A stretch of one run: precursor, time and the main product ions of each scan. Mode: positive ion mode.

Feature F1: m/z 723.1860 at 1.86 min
82.9191	2
173.0797	2
207.0455	2
210.0105	3
219.0167	3
240.0224	8
243.0170	4
261.0281	57
273.0272	4
279.0397	19
291.0379	16
300.0421	2
309.0489	3
321.0488	39
333.0493	5
336.6986	3
336.7321	4
351.0608	21
381.0727	78
399.0805	44
441.0913	100
651.5624	2

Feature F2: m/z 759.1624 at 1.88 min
95.0222	2
153.1241	2
170.9970	3
201.0077	4
243.0181	4
254.9940	3
261.0280	51
273.0033	3
273.0282	5
279.0391	18
291.0389	12
303.0386	2
321.0493	40
333.0497	8
351.0601	13
381.0704	26
399.0806	25
417.0470	100
435.0579	11
441.0915	78
501.1123	6
621.5465	2

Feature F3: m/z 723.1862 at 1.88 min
85.8883	3
156.1979	3
261.0286	42
279.0382	12
291.0390	10
307.0332	3
321.0492	30
333.0509	4
351.0589	10
381.0718	44
399.0807	40
441.0914	100
627.4045	4

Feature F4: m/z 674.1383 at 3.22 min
112.0074	8
241.8394	8
278.1687	9
295.2529	8
307.7969	8
381.0282	24
393.0304	13
399.0399	13
411.0372	56
419.0573	8
423.0374	27
429.0491	100
441.0486	54
447.0590	15
453.0494	30
459.0575	29
471.0596	70
501.0654	14
513.0693	62
531.0811	86
543.0812	36
573.0841	13

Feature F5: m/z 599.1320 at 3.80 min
184.1695	40
298.2013	33
355.0815	33
379.0807	58
397.0928	36
409.0904	47
411.0385	45
427.1018	47
429.0485	41
441.0487	94
453.0489	38
457.1126	70
461.1234	33
471.0594	71
481.1129	42
511.1252	40
513.0695	68
529.1350	33
531.0807	72
543.0792	100
547.1430	44
599.1328	41

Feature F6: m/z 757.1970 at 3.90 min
144.0808	50
147.0440	32
163.0389	19
217.0970	100
309.0961	6
325.0925	3
337.0705	4
341.0663	3
353.0659	3
355.0816	3
379.0794	4
395.0765	3
487.1013	6
517.1125	8
541.1111	6
571.1243	2
583.1248	3
601.1323	3
607.1445	3
619.1453	5
637.1548	3
661.1524	3

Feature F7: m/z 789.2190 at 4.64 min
489.1174	21
501.1182	25
519.1285	82
531.1284	38
543.1281	25
549.1376	49
555.1282	12
573.1390	66
585.1398	28
597.1394	26
603.1496	56
615.1503	41
621.1573	38
633.1584	54
651.1699	100
669.1806	14
675.1702	30
693.1829	15
705.1813	16
717.1871	17
735.1928	23
753.1920	16

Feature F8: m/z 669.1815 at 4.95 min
105.0338	100
127.0389	5
267.0859	18
307.0577	8
337.0717	13
349.0707	4
361.0704	9
373.0690	3
391.0809	35
429.0969	22
441.0957	6
459.1092	12
481.1111	3
483.1075	37
495.1006	3
513.1179	41
531.1287	30
549.1400	8
579.1498	4
603.1518	18
633.1579	11
651.1705	5

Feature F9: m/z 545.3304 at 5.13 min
85.0289	3
97.0286	1
127.0387	2
137.0597	26
161.0596	41
177.0550	1
187.0753	1
199.0753	10
231.0804	2
259.0757	6
260.0833	3
263.1064	5
276.0782	1
291.1013	89
292.1085	4
295.1323	2
308.1032	1
323.1275	65
383.1479	1
545.3295	100

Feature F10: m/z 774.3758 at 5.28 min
71.0533	3
85.0290	3
108.8847	2
127.0393	4
189.1124	13
207.0643	3
223.9769	3
227.1276	71
245.1381	82
265.9529	3
336.7245	3
336.7593	4
397.2225	22
415.2323	100

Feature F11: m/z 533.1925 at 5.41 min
170.9969	13
179.0704	12
189.0066	10
207.0653	10
231.0182	30
249.0286	26
267.0373	9
277.0225	13
291.0382	100
295.0330	14
309.0499	33
336.8083	8
337.0446	19
353.1010	54
355.1422	11
371.1081	9
371.1490	16
373.1522	8
397.0642	15
487.1840	55
515.1599	9
533.1887	11

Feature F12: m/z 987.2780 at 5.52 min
82.9027	1
107.9319	1
119.0504	1
175.0389	12
205.0689	1
207.0651	100
336.7812	2
336.8149	2
351.1059	5
353.1013	36
353.1422	2
369.1185	2
467.3079	1
474.4193	1
515.1536	22
563.2812	2
667.1620	2
689.2261	1
721.2113	67
739.2233	3
746.1098	1

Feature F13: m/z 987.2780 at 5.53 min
147.1180	3
175.0391	11
207.0652	100
235.2078	3
351.1069	6
353.1014	36
369.1178	4
515.1550	17
721.2112	64
739.2197	5

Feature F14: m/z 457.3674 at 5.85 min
95.0860	14
109.1014	8
121.1012	10
135.1167	8
149.1324	10
161.1324	10
175.1480	17
177.1635	11
187.1484	10
189.1639	19
191.1795	12
203.1796	12
205.1585	18
207.1741	14
215.1793	12
219.1742	22
231.1738	11
233.1902	12
249.1847	30
421.3465	21
439.3564	31
457.3649	100

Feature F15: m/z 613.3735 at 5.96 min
95.0859	15
109.1015	20
121.1011	12
135.1171	11
147.1168	15
149.1324	17
159.1165	11
163.1483	12
173.1322	13
175.1480	17
187.1474	12
189.1638	31
201.1642	16
203.1799	16
215.1795	12
221.1533	22
365.1944	11
419.3313	60
437.3420	100
577.3498	13
595.3641	28
613.3787	90

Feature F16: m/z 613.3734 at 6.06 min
133.1013	13
147.1166	8
149.1323	10
161.1329	9
173.1321	9
177.1637	9
187.1480	10
189.1640	18
201.1631	11
203.1792	9
217.1589	9
219.1739	10
231.1736	10
235.1692	8
363.1799	8
401.3189	11
419.3294	59
437.3415	66
455.3530	13
577.3527	14
595.3635	49
613.3790	100

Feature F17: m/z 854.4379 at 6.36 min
81.0707	2
85.0288	1
91.0395	1
123.1169	2
147.1168	9
163.0599	1
165.1273	14
183.1378	3
193.1234	1
229.1434	8
267.1590	77
285.1696	100
449.2344	1
449.2910	1
459.2744	1
477.2849	18
495.2951	91
747.4677	1

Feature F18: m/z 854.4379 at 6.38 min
85.0290	2
94.9089	1
123.1170	3
127.0756	2
145.0492	2
147.1165	10
165.1271	11
183.1380	3
218.8187	2
229.1443	8
267.1589	92
285.1695	100
299.1696	2
315.9793	2
449.2928	2
459.2764	3
477.2850	22
495.2950	93
538.1792	2
631.7224	2
747.5356	3

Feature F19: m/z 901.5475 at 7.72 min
529.2242	2
545.2184	9
547.2324	4
562.2140	2
563.2283	35
573.2127	5
579.2592	2
589.2433	1
591.2224	5
593.2734	1
595.2567	3
605.2390	27
607.2538	4
621.2355	1
622.2410	14
623.2495	100
823.5096	2
841.5238	2
851.5077	1
873.5514	5
883.5342	7
901.5413	64

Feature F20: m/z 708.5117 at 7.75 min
57.0706	2
59.0500	3
81.0702	3
93.0703	2
95.0861	2
97.0648	2
109.1013	3
119.0853	2
133.1016	2
135.1174	2
149.1326	3
175.1120	1
175.1485	2
184.0733	4
253.9344	1
262.2500	1
439.2026	13
495.2657	90
551.3281	100
607.3903	87
663.4533	62
663.5685	3

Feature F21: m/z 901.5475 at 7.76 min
529.2264	1
545.2181	9
547.2339	4
562.2186	2
563.2286	35
573.2129	4
579.2565	1
589.2438	1
591.2198	5
595.2528	3
605.2390	30
607.2518	5
609.2648	1
621.2317	1
622.2411	14
623.2492	100
823.5231	2
841.5231	2
851.5079	1
873.5498	5
883.5308	7
901.5424	64

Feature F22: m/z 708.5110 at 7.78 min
57.0706	3
59.0499	2
81.0704	3
95.0856	3
105.0700	2
109.1015	2
121.1013	3
133.1007	2
135.1165	2
145.1011	2
151.1114	2
159.1163	2
184.0734	7
280.2227	2
422.3499	2
439.2029	13
495.2658	100
551.3282	96
607.3906	95
607.4938	2
663.4531	56
674.0836	2

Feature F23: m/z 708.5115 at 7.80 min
57.0705	2
59.0499	4
81.0704	4
93.0701	2
95.0859	3
97.1017	2
107.0855	2
109.0647	2
109.1013	4
133.1015	2
135.1168	3
147.1174	2
149.1332	2
184.0736	5
355.7083	1
439.2019	12
495.2656	84
527.0551	2
551.3283	100
607.3906	94
663.4530	60
708.5123	2

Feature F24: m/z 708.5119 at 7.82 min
57.0706	2
67.0549	2
71.0864	2
81.0705	2
83.0499	2
93.0704	2
95.0859	2
107.0856	2
109.1013	3
119.0857	2
121.1020	1
133.1013	2
149.1323	2
184.0733	3
383.3633	2
422.3507	2
439.2046	12
495.2659	91
551.3285	100
607.3910	88
663.4536	62
708.5167	2

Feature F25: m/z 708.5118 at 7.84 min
57.0707	3
59.0501	2
81.0705	3
93.0703	3
95.0859	4
109.1011	2
121.1013	3
123.1168	2
135.1168	3
145.1014	2
147.1173	2
149.1322	2
159.1172	2
184.0734	5
422.3504	2
439.2023	15
495.2660	99
551.3286	100
607.3911	86
607.4926	2
663.4541	60
690.6475	2

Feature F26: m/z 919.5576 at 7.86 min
339.0972	9
367.0909	13
385.1033	14
458.1710	16
537.2493	18
547.2325	8
563.2299	13
575.2666	8
581.2378	29
591.2262	18
597.2612	9
605.2396	21
607.2559	27
609.2335	25
622.2443	10
623.2495	68
625.2639	11
640.2516	19
641.2595	100
841.5190	8
901.5444	29
919.5522	74

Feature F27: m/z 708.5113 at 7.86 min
57.0707	2
59.0499	2
67.0549	1
71.0864	1
81.0705	3
83.0858	1
93.0707	2
95.0860	3
107.0858	2
109.1015	2
121.1015	1
123.1168	1
131.8405	1
161.1317	1
184.0729	7
286.0179	1
439.2044	12
495.2657	90
551.3281	100
607.3906	95
663.4536	54
691.7267	1

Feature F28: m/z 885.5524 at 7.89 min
519.2397	1
546.2267	2
547.2336	66
575.2281	2
579.2601	7
591.2617	2
593.2759	2
606.2466	19
607.2545	100
609.2706	3
825.5277	2
857.5561	10
885.5476	77

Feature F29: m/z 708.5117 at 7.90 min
57.0706	3
59.0498	1
60.0453	1
81.0705	3
93.0702	1
95.0860	3
109.1013	3
119.0856	1
121.1012	3
123.1168	1
133.1007	2
135.1168	3
145.1007	2
184.0732	7
262.2539	2
422.3498	2
439.2038	11
495.2656	99
551.3284	100
607.3907	96
607.4938	1
663.4531	69

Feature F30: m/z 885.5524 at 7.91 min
546.2259	2
547.2336	66
575.2265	2
579.2601	7
591.2634	1
593.2753	2
606.2466	19
607.2545	100
608.2634	1
609.2716	2
825.5253	2
857.5557	9
885.5474	81

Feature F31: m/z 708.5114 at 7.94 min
57.0706	3
59.0498	2
69.0707	1
81.0705	2
83.0864	2
93.0703	1
95.0495	1
95.0860	2
109.1013	3
121.1013	3
135.1166	1
145.1012	2
184.0735	3
262.2506	1
278.2470	1
439.2032	10
495.2657	99
519.4047	2
551.3283	100
607.3911	91
663.4531	65
670.4495	1

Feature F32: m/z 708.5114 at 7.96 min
57.0706	2
59.0500	2
81.0704	2
95.0861	3
107.0859	2
109.1015	3
111.1174	1
121.1016	1
133.1010	1
135.1167	2
184.0733	4
187.1476	1
262.2526	2
313.2725	1
383.1423	1
409.2585	1
439.2032	11
467.9655	1
495.2661	91
551.3284	100
607.3910	88
663.4530	55

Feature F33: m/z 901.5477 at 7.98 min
529.2240	3
545.2184	9
547.2336	4
562.2229	2
563.2283	33
573.2127	6
579.2622	1
589.2443	1
591.2197	5
595.2537	2
605.2390	31
607.2543	5
609.2695	1
622.2412	16
623.2493	100
823.5158	2
841.5251	3
851.5114	2
869.5233	1
873.5513	5
883.5361	10
901.5424	69

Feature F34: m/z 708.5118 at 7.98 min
57.0706	2
59.0499	2
81.0704	2
83.0861	1
93.0706	1
95.0861	2
107.0860	1
109.1013	2
119.0856	2
125.0959	1
133.1013	2
147.1166	1
175.1481	1
184.0729	4
277.2152	1
439.2037	12
495.2656	90
551.3282	100
607.3907	90
607.4937	1
663.4533	65
708.5118	3

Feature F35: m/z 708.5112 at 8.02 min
57.0706	2
59.0499	2
81.0704	2
83.0861	1
93.0701	2
95.0861	2
109.1013	2
119.0853	1
121.1015	2
123.1168	1
135.1165	1
147.1170	1
149.1327	1
184.0733	3
439.2043	11
495.2655	95
519.4078	1
551.3281	100
607.3909	95
607.4949	2
663.4527	64
708.5157	3

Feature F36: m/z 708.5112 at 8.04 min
57.0706	1
59.0499	1
81.0704	3
93.0701	2
95.0857	1
107.0858	2
109.1013	2
119.0857	2
121.1011	2
131.0853	1
135.1168	2
184.0733	3
383.1418	2
439.2025	12
489.7774	1
495.2657	92
551.3284	100
607.3909	93
650.6304	1
663.4531	68
670.4868	1
708.5063	4

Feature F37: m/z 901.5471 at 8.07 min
529.2228	3
545.2181	9
547.2341	4
562.2186	2
563.2280	33
573.2128	5
591.2206	5
593.2757	2
595.2552	2
605.2387	31
607.2551	5
609.2678	1
621.2343	1
622.2406	16
623.2493	100
823.5164	3
841.5209	3
851.5097	3
869.5170	1
873.5473	4
883.5355	12
901.5425	78

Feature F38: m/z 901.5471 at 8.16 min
529.2234	4
545.2173	9
547.2340	4
555.2017	1
562.2182	2
563.2283	35
573.2122	6
579.2635	2
591.2211	5
593.2709	2
595.2582	2
605.2389	31
607.2554	5
621.2358	2
622.2411	17
623.2494	100
823.5163	3
841.5167	3
851.5101	4
873.5527	5
883.5352	14
901.5425	86

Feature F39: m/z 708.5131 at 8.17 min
57.0705	3
59.0499	2
81.0705	2
89.0602	1
95.0858	2
109.1014	2
121.1014	1
123.1165	1
133.1008	1
145.1014	1
147.1171	2
175.1480	1
184.0729	1
277.2170	1
383.1396	1
439.2036	11
495.2659	94
519.4053	1
551.3284	100
607.3909	91
663.4529	59
708.5099	3

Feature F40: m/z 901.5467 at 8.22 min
529.2234	3
545.2177	8
547.2345	4
562.2161	2
563.2283	33
573.2126	5
577.2409	2
579.2612	2
591.2213	5
593.2773	2
595.2506	2
605.2390	31
607.2546	5
609.2755	2
622.2404	18
623.2493	100
823.5154	4
841.5244	3
851.5092	3
873.5520	5
883.5359	14
901.5417	83

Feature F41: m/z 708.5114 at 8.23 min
57.0704	1
81.0702	1
95.0857	2
109.1013	2
135.1171	1
383.1403	1
422.3457	1
439.2033	12
495.2656	88
551.3282	100
607.3907	89
607.4927	2
663.4532	58
690.6389	1
708.5219	2

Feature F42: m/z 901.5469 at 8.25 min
529.2219	3
545.2184	7
547.2345	5
562.2191	2
563.2281	33
573.2118	7
591.2199	5
593.2772	2
595.2537	2
605.2391	30
607.2544	5
609.2728	2
621.2354	2
622.2403	16
623.2494	100
823.5166	3
841.5257	3
851.5083	4
869.5260	2
873.5526	5
883.5349	13
901.5425	83

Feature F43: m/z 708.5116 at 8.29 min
57.0707	3
59.0499	1
81.0705	2
95.0858	2
97.1016	1
107.0860	1
109.1014	3
121.1012	2
135.1170	2
147.1171	1
179.1051	1
262.2541	1
412.3628	1
439.2031	14
452.3228	1
495.1617	1
495.2658	90
551.3284	100
607.3910	90
614.8600	1
663.4533	62
708.5093	9

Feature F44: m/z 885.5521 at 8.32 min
519.2382	1
546.2225	1
547.2339	62
575.2264	2
579.2601	6
591.2558	1
593.2754	3
606.2467	18
607.2548	93
609.2739	1
629.4692	1
825.5276	3
857.5566	9
885.5446	100

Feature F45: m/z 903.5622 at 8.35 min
503.2445	15
521.2544	10
531.2341	3
537.2493	35
538.2574	36
547.2330	14
564.2285	3
565.2448	39
566.2461	3
575.2302	3
581.2744	15
591.2599	5
593.2399	5
597.2644	3
606.2465	10
607.2545	43
609.2641	3
623.2414	3
624.2548	16
625.2653	100
885.5510	21
903.5548	55

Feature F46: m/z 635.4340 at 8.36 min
59.0499	4
131.1067	6
163.0726	20
177.0883	100
179.1039	31
193.1196	34
207.0989	44
209.1146	11
217.1591	4
223.1301	83
239.1250	19
251.1244	5
253.1405	37
255.1561	5
269.1372	3
285.1674	4
325.1979	4
369.2246	5
406.3549	5
424.3652	5
594.3986	5
635.4302	5

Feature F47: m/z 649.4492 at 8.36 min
59.0499	3
131.1068	5
177.0883	94
179.1040	1
193.1196	36
207.0989	53
223.1301	100
239.1624	1
251.1252	2
253.1405	60
267.1555	1
269.1716	7
283.1514	4
293.1708	1
297.1665	3
299.1823	8
339.2130	2
369.2246	5

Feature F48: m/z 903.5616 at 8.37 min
69.0705	3
81.0703	3
503.2436	16
521.2573	9
531.2390	3
537.2496	36
538.2565	35
547.2333	15
564.2275	4
565.2452	38
566.2471	3
581.2758	15
591.2535	4
593.2358	4
597.2636	4
606.2477	10
607.2544	41
609.2653	4
624.2548	16
625.2651	100
885.5507	19
903.5555	55

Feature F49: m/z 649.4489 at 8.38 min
57.0707	1
59.0500	4
95.0860	1
107.0859	1
127.0760	1
131.1069	6
135.1163	1
177.0883	96
179.1036	1
193.1198	39
207.0990	56
223.1302	100
251.1255	3
253.1407	56
267.1564	2
269.1720	7
283.1518	3
297.1676	3
299.1830	7
339.2140	1
369.2242	6
499.3205	1

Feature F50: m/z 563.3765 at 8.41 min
81.0704	5
83.0863	3
95.0859	3
105.0704	4
109.1017	4
121.1015	5
131.1067	3
135.1170	3
147.1169	3
159.1167	4
177.0883	90
193.1198	10
207.0990	100
223.1301	54
253.1406	76
253.1670	4
283.1502	24
299.1832	5
301.1622	3
329.1935	12
341.2150	3
369.2239	8

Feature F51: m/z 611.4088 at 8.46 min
58.9121	1
60.0451	2
67.0548	1
77.0028	1
81.0705	2
85.0292	1
95.0859	2
97.1012	1
99.8767	1
105.0698	2
107.0861	2
109.1019	2
286.7820	2
347.1809	2
493.2709	3
533.2453	3
593.2742	4
593.3965	100
611.4056	69

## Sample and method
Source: Apios americana
Mass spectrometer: Orbitrap Fusion
Setting: botanical garden, adult live plants
Dataset: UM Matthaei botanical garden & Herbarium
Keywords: Plant peptides
Repository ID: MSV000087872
